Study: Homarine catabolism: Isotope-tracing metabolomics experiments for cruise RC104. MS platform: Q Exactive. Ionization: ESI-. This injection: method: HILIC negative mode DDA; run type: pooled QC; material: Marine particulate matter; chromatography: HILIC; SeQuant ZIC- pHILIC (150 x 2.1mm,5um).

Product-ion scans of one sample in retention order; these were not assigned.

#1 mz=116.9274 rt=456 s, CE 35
52.9097 1
60.9919 1
64.0654 1
71.0491 3
73.0282 3
76.9192 1
90.0086 4
90.9701 1
99.9246 20
116.9274 100

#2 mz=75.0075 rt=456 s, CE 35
59.9662 24
64.9240 4
72.9920 5
75.0076 100

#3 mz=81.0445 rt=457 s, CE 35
64.0181 5
65.0133 19
81.0446 100

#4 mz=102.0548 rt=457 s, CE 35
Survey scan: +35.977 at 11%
61.9872 83
73.0283 78
79.0961 6
102.0549 100

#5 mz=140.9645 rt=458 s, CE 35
63.9613 11
69.8901 2
74.9926 100
96.8986 2
96.9588 15

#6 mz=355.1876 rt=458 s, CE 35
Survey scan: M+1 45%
61.9871 100
65.9666 13
80.0660 13
81.0904 17
125.1231 15
166.0535 61
179.2250 17
204.1864 14
226.9779 19
232.2163 16

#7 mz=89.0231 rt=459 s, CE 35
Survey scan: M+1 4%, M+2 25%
71.0126 3
78.1110 1
87.0076 2
89.0232 100

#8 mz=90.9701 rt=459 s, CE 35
50.0024 14
56.8961 1
59.0126 2
59.9661 3
64.0181 3
65.0135 1
74.9896 21
75.9610 3
90.9702 100

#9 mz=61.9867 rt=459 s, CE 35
61.9872 100
61.9951 15

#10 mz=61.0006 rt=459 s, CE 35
60.9919 100

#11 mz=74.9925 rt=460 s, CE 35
59.9661 3
72.9919 1
74.9926 100

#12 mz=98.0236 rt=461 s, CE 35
70.0285 5
91.9836 4
98.0236 100

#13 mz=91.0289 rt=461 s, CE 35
50.0024 20
59.0127 2
59.9661 4
64.0180 5
65.0133 2
65.9035 1
74.9896 26
75.9610 4
76.9688 2
91.0290 100

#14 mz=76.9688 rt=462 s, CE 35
59.9661 3
59.9841 3
76.9689 100

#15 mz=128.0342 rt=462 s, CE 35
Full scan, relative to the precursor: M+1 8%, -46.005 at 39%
79.9562 3
122.8569 3
128.0343 100

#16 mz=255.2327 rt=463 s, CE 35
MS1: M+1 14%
219.2191 1
255.2330 100

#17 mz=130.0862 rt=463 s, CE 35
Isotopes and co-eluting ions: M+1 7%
65.0134 18
71.8812 1
73.9693 1
88.0181 2
89.0134 8
103.9190 3
106.9426 2
130.0863 100

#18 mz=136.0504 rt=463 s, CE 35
61.9872 98
63.9613 41
65.0134 39
66.9987 33
67.0290 39
77.0134 39
109.0395 51
118.0399 75
133.9122 27
136.0508 100

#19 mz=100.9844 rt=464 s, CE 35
56.9946 91
58.0286 31
60.9919 47
61.9873 17
72.0393 18
74.9927 100

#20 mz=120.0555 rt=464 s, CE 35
56.9331 1
61.9872 12
65.0133 4
78.9885 1
79.0290 3
120.0556 100

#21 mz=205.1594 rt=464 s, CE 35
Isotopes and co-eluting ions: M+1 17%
56.9946 4
59.9841 1
61.9872 2
79.9562 1
119.0492 1
161.0598 1
166.0537 5
189.1279 1
205.1594 100

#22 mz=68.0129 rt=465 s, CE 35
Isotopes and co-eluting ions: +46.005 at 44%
50.0024 44
65.9140 1
65.9974 3
68.0130 100

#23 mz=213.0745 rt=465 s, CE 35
63.9613 10
64.9691 20
92.0494 3
93.0528 3
136.0429 2
141.0007 4
142.0042 5
147.1000 7
149.1156 11
213.0782 100

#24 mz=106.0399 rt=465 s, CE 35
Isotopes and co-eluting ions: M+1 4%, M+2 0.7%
59.9954 9
64.0181 11
65.0134 14
79.0290 1
103.9191 1
106.0400 100

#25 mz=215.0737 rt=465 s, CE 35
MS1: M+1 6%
65.9571 12
66.9649 20
93.0528 3
142.9966 3
143.9999 5
144.0081 5
147.0999 8
148.9611 4
149.1156 11
215.0738 100

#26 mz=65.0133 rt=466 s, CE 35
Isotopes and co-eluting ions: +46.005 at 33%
62.9629 2
65.0133 100

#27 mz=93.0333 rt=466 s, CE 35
65.0133 5
65.0385 1
65.9974 2
66.0336 1
73.0103 4
74.9896 1
93.0334 100

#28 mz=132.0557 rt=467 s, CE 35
64.0181 5
65.0133 14
67.0290 61
77.0133 9
81.0447 19
91.0290 100
93.0001 6
104.9269 4
105.0446 24
132.0557 73

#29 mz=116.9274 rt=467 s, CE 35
57.0334 1
71.0491 1
73.0283 2
85.8850 1
90.0086 2
99.9247 18
116.9275 100

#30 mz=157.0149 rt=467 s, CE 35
65.0134 8
74.9926 12
79.9800 4
89.0134 4
90.9702 100
92.0495 12
93.0528 46
115.0292 6
130.0401 22
157.0153 82

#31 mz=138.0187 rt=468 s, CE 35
68.9321 4
96.0556 12
103.9191 9
108.0207 37
127.9552 5
138.0187 100

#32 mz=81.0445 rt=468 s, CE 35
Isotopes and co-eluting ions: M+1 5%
64.0181 6
65.0133 18
81.0446 100

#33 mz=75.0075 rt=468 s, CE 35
59.9660 24
72.9920 5
73.0285 4
75.0075 100

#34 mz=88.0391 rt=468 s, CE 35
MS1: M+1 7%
51.5793 16
51.5838 16
52.7430 17
57.3849 17
65.7719 17
70.1173 17
74.5733 17
74.6141 18
74.6296 17
88.0392 100

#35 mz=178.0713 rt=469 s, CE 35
56.9945 12
60.9919 100
61.9872 45
77.9717 12
78.9178 71
80.9158 77
156.9200 20

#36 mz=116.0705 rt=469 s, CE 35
59.9841 21
65.0134 14
65.9974 8
72.0443 11
74.0236 14
89.0134 39
90.0086 10
99.9247 97
110.0447 7
116.0706 100

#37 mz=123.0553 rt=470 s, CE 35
56.9947 22
58.0287 13
60.9919 12
64.0181 9
79.9560 10
81.0446 100
82.0285 35
95.0125 11
96.0444 10
123.0553 87

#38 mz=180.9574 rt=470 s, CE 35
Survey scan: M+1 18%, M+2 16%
61.9872 5
74.9926 100
78.9179 2
78.9578 2
80.9157 8
95.9750 7
140.9647 43
154.0400 2
158.9754 16
180.9575 4

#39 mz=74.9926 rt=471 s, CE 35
58.9174 1
59.9661 4
61.9312 1
74.9926 100

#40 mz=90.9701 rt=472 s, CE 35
50.0024 21
53.9775 1
59.9662 3
64.0181 5
65.0134 2
69.9699 1
74.9896 20
75.9611 4
90.9702 100

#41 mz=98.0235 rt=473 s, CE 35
70.0289 4
81.9520 4
98.0236 100

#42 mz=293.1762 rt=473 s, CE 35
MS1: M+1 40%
61.9872 10
71.0126 8
79.9564 3
96.9589 3
192.1152 6
220.1466 44
221.1544 100
236.1052 83
250.9455 3
293.1778 26

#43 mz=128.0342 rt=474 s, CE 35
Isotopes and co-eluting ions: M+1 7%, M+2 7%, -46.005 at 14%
51.9872 1
69.0663 1
79.9562 1
82.0287 3
84.0445 1
110.1279 1
128.0343 100

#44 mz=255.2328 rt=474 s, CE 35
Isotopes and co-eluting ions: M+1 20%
255.2330 100

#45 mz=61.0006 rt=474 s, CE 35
60.9919 100

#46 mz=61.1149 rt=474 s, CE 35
60.9919 100

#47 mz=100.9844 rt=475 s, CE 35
56.9946 100
57.0334 21
58.0287 28
60.9920 54
61.9872 29
62.0391 20
74.9925 99

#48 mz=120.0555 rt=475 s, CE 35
53.0142 2
61.9872 10
62.9873 1
65.0132 2
79.0290 4
82.1094 1
94.9920 3
103.9189 3
120.0556 100

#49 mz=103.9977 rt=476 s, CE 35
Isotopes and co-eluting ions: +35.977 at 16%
52.0145 20
60.0079 100
64.0948 21
68.0014 23
68.0036 22

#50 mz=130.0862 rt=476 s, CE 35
65.0133 25
88.0180 3
89.0133 12
94.9179 2
103.0289 3
103.9190 8
106.9423 5
112.0074 2
130.0863 100

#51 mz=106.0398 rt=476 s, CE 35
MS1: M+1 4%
59.9954 11
64.0181 11
65.0133 16
79.0291 1
103.9191 1
106.0400 100

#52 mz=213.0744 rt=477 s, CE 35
63.9613 8
64.9691 21
92.0494 3
93.0527 3
136.0429 3
141.0006 4
142.0043 5
147.1000 8
149.1156 11
213.0781 100

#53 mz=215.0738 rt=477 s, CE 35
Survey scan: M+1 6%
65.9570 11
66.9649 21
93.0528 4
142.9964 3
143.9999 5
144.0082 6
147.0999 9
148.9609 4
149.1157 13
215.0738 100

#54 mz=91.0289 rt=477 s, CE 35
50.0024 22
59.9661 5
64.0181 5
65.0134 2
74.9896 29
75.9610 6
91.0290 100

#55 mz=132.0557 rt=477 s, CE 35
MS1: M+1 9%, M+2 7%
64.0182 6
65.0133 16
67.0290 62
68.9406 3
77.0134 5
81.0447 19
91.0290 100
93.0005 4
105.0446 29
132.0558 84

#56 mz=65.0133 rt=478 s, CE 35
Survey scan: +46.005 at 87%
62.9629 1
65.0133 100

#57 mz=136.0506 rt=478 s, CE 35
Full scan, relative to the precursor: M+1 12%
61.9872 100
63.9614 37
65.0134 35
65.9975 35
96.0317 36
109.0399 39
118.0403 44
136.0508 92

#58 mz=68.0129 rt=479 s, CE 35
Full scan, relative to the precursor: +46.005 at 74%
50.0024 39
51.5529 1
58.7504 1
65.9973 4
68.0130 100

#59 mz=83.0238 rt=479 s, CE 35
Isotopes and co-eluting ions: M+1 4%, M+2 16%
52.9989 1
56.0006 1
65.0133 1
81.0336 1
83.0239 100

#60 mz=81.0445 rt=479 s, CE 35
62.0345 1
64.0181 4
65.0134 20
81.0447 100

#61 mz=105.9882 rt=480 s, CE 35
59.9953 53
64.0181 70
65.0133 100
79.0289 5
103.9191 5
105.9883 6

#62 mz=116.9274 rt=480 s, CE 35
57.0334 1
60.9919 1
71.0489 1
71.9706 1
73.0283 3
74.9111 1
87.0372 1
90.0085 3
99.9246 18
116.9274 100

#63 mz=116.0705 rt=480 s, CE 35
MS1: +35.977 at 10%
58.0287 6
59.9841 19
65.0133 15
78.0613 6
78.0849 7
89.0133 28
97.0661 6
99.9246 86
116.0706 100

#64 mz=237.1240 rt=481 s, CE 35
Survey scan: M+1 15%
61.9872 2
65.0133 1
152.0015 2
193.1181 1
193.1342 6
219.9180 4
237.1246 100

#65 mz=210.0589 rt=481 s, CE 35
61.9871 11
63.9613 15
64.9691 17
92.0494 10
124.9904 64
141.0007 74
156.0117 61
156.0559 3
183.0669 11
210.0591 100

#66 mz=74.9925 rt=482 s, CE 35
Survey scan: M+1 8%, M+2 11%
53.0266 1
59.9661 3
74.9926 100

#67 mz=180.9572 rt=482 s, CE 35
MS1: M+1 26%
61.9872 7
74.9926 100
78.9579 3
80.0494 2
80.9157 9
95.9749 3
140.9646 38
158.9754 15
168.9483 13
180.9574 4

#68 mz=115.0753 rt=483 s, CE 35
59.0127 11
65.8979 5
71.0127 10
71.0490 13
73.0395 20
74.9926 9
97.0284 11
97.9302 7
104.0881 5
115.0753 100

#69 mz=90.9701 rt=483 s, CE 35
50.0024 15
59.0126 2
59.9661 2
64.0181 3
65.0133 2
74.9896 17
75.9611 3
90.9702 100

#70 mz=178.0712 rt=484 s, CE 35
53.9646 13
58.8925 14
60.9919 73
61.9871 100
78.0413 15
78.9176 59
80.9156 90
82.0399 19
136.0509 18
157.9244 14

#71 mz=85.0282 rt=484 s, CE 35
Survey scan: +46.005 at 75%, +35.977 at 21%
60.0176 8
66.0543 8
85.0283 100

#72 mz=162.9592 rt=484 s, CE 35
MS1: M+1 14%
56.9946 100
61.9872 24
65.0133 10
82.0400 28
120.0556 12
121.0397 13
121.0509 89
122.9664 33
136.0508 21
140.9771 25

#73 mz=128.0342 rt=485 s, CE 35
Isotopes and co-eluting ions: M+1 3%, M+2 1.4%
79.9562 1
82.0286 2
84.0443 1
124.0493 1
128.0344 100

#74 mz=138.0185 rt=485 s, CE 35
88.1020 4
94.9631 4
96.0555 6
103.9191 8
108.0206 40
109.0050 9
138.0188 100

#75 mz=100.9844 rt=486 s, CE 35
56.9947 80
58.0287 24
60.9920 25
61.8919 18
74.9927 100

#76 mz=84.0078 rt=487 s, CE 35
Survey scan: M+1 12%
57.0335 100
68.0247 51

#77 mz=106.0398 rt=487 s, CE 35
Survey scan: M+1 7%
59.9953 5
64.0181 11
65.0133 15
79.0289 1
103.9191 1
106.0399 100

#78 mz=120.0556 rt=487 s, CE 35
61.9871 9
65.0133 3
65.9527 1
65.9974 1
79.0288 4
93.0085 1
94.9916 1
103.9190 2
105.0316 1
120.0556 100

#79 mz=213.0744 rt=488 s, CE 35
63.9613 10
64.9691 19
92.0494 3
93.0527 3
136.0428 3
141.0007 3
142.0042 5
147.1000 7
149.1156 12
213.0781 100

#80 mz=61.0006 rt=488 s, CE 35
60.9919 100

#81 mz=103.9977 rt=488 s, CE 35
51.3675 17
55.7957 15
60.0078 100
96.5050 19
97.4230 17

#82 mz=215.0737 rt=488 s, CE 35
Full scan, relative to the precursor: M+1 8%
65.9571 11
66.9649 22
93.0527 4
142.9964 3
143.9998 5
144.0080 4
147.1000 8
148.9611 5
149.1156 12
215.0738 100

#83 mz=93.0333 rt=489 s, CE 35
65.0133 6
65.0384 2
65.9973 3
66.0167 1
73.0103 5
74.9896 2
78.0288 1
93.0334 100

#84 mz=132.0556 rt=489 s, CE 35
50.0024 7
64.0182 7
65.0134 15
67.0290 58
77.0133 6
81.0446 19
91.0290 100
93.0002 8
105.0448 27
132.0558 86

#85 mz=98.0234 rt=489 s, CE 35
70.0286 4
95.9788 5
98.0236 100

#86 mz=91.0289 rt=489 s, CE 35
50.0024 21
59.9661 3
64.0055 1
64.0181 7
65.0134 2
74.9896 20
75.9610 3
78.0688 1
85.9644 1
91.0290 100

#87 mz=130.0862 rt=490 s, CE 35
60.0760 3
65.0116 6
65.0133 34
74.0924 4
89.0134 16
91.0965 4
103.0291 5
103.9192 15
130.0863 100

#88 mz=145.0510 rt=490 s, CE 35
77.0134 12
79.9562 8
94.9797 57
95.9511 5
99.8573 5
100.9248 13
118.0400 100
120.9589 35
121.9668 12
145.0510 29

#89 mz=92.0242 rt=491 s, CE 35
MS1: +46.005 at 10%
50.0024 7
51.0058 3
65.0134 100
67.0397 2
75.9892 3
92.0243 78

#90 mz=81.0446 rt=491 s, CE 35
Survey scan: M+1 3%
64.0181 6
65.0133 18
65.9187 1
76.0365 1
76.9095 1
77.1052 1
81.0446 100

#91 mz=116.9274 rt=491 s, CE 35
57.0334 1
71.0491 1
73.0283 3
77.9325 1
90.0086 4
99.9247 19
116.9275 100

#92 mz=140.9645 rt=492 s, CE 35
63.9612 9
74.9926 100
75.9935 3
79.0877 1
96.9588 2
97.0282 2
97.0476 2
99.0550 2
104.9063 2

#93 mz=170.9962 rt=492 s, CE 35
65.0133 7
81.0446 2
89.0132 4
96.9590 66
105.0446 4
127.0754 2
129.0446 2
130.0401 3
144.0557 7
170.9962 100

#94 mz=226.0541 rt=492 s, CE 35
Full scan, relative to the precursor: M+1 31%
57.0334 100
61.9872 88
92.0494 12
124.9904 23
125.8986 6
141.0007 30
156.0116 99
182.1174 6
213.9339 22
226.0542 68

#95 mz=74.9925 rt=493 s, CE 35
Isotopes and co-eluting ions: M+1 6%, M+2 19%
59.9660 2
74.9926 100

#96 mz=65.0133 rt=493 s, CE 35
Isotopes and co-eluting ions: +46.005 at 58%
62.9629 1
65.0133 100

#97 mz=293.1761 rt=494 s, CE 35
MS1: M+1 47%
61.9871 14
71.0127 8
94.9798 5
192.1151 4
220.1465 42
221.1544 100
236.1053 85
240.9376 22
280.9306 5
293.1768 23

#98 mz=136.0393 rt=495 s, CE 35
61.9872 100
63.9612 48
65.0132 32
66.0085 37
67.0290 45
96.0316 30
106.0398 30
109.0395 43
118.0399 53
136.0396 52

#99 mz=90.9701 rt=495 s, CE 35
50.0024 11
59.0127 1
59.9661 3
61.0318 1
64.0181 2
65.8892 1
65.9785 1
74.9896 19
75.9612 3
90.9702 100

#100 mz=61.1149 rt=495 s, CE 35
60.9919 100

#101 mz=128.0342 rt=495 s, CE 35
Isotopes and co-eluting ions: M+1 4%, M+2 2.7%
64.0728 1
79.1131 1
79.9562 1
82.0286 2
84.0444 1
128.0343 100

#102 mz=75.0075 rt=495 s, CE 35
59.9661 100

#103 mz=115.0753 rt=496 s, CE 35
59.0127 14
71.0127 15
71.0491 14
71.1051 5
73.0396 13
74.0200 5
74.9927 12
96.9232 5
97.9304 9
115.0754 100

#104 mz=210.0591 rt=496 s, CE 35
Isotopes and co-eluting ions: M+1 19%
61.9872 17
63.9613 8
64.9691 7
92.0493 4
94.9797 4
124.9904 100
141.0006 39
156.0117 31
183.0670 3
210.0591 51

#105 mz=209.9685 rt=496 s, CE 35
61.9872 15
63.9613 8
64.9691 8
92.0495 4
94.9797 4
124.9904 100
141.0006 37
156.0116 31
183.0670 4
197.9561 4

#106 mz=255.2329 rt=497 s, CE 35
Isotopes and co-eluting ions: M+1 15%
255.2329 100

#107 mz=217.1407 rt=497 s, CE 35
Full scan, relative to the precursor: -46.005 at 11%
61.9871 98
66.0161 42
103.9190 43
145.0119 55
148.9615 45
150.9586 100
169.1368 49
179.7958 39

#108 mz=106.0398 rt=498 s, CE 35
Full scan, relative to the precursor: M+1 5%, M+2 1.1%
59.9953 7
64.0181 11
65.0133 14
79.0289 1
103.9190 2
106.0400 100

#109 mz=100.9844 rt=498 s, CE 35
53.9986 16
56.9946 52
58.0287 47
60.9919 31
74.9926 100

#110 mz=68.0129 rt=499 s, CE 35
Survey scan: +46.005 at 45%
50.0024 35
54.9927 1
56.2524 1
57.3635 1
65.9973 4
68.0130 100

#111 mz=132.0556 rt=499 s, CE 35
64.0182 9
65.0134 15
67.0290 65
77.0134 7
81.0446 20
91.0290 100
93.0002 5
105.0447 35
106.0402 4
132.0557 84

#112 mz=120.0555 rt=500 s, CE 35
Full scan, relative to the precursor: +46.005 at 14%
61.9871 12
65.0133 2
65.9972 2
79.0289 4
94.9919 2
103.9190 3
120.0556 100

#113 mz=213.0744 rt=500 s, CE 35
63.9612 10
64.9691 20
92.0494 3
93.0527 3
136.0428 2
141.0006 3
142.0041 5
147.0999 7
149.1156 11
213.0780 100

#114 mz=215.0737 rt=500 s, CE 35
65.9571 11
66.9649 21
93.0527 3
142.9966 4
143.9999 5
144.0082 5
147.1000 9
148.9610 9
149.1157 13
215.0738 100

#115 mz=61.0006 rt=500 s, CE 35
60.9919 100

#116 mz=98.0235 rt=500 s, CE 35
64.0442 4
87.9822 4
98.0236 100

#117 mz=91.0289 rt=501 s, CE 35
50.0025 21
59.9661 5
64.0181 5
65.0133 2
65.9323 1
74.9896 26
75.9611 4
78.0768 1
91.0290 100

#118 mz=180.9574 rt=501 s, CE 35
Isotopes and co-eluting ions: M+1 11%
61.9872 5
74.9926 100
75.9934 2
80.9156 7
95.9748 4
140.9647 48
158.9754 15
168.9482 17
178.9326 2
180.9574 4
